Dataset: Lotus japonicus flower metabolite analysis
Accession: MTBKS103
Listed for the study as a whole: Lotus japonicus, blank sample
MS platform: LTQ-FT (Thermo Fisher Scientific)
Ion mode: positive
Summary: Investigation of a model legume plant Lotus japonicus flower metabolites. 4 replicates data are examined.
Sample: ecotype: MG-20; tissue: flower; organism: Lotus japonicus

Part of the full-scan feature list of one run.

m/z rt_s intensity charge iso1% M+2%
249.206 1642 6.1e4 - - -
434.275 1642 2.1e4 - - -
1091.566 1643 9.2e4 1 61 -
533.257 1643 4.9e4 - - -
262.128 1643 2.3e4 - - -
301.206 1644 4.0e4 - - -
528.302 1644 7.7e4 1 30 -
580.333 1644 5.7e4 1 31 -
252.217 1644 5.6e4 - - -
667.298 1645 2.3e4 - - -
329.236 1645 1.3e4 - - -
250.211 1645 5.7e4 - - -
465.104 1645 3.4e4 - - -
260.113 1646 4.7e4 - - -
943.528 1646 2.1e4 - - -
1254.650 1646 3.4e4 1 69 -
688.243 1646 2.0e4 - - -
1247.609 1646 2.0e4 1 44 -
285.211 1647 3.2e4 - - -
349.181 1648 4.5e4 - - -
441.080 1648 5.5e4 - - -
303.155 1648 2.1e4 - - -
854.216 1650 1.3e5 1 54 -
859.171 1650 7.9e4 1 47 -
854.382 1652 3.3e4 - - -
464.155 1652 3.0e4 - - -
437.294 1652 2.4e4 - - -
207.159 1652 1.8e4 - - -
267.234 1653 7.3e4 - - -
859.337 1653 3.1e4 - - -
441.246 1653 8.2e4 1 25 -
508.312 1653 5.0e4 - - -
566.275 1653 3.3e4 - - -
419.258 1653 2.1e4 - - -
436.291 1654 1.1e5 - - -
401.254 1654 8.3e4 1 22 -
491.285 1654 3.2e4 - - -
804.389 1654 2.5e4 - - -
249.206 1655 9.1e4 - - -
464.322 1655 4.0e4 - - -
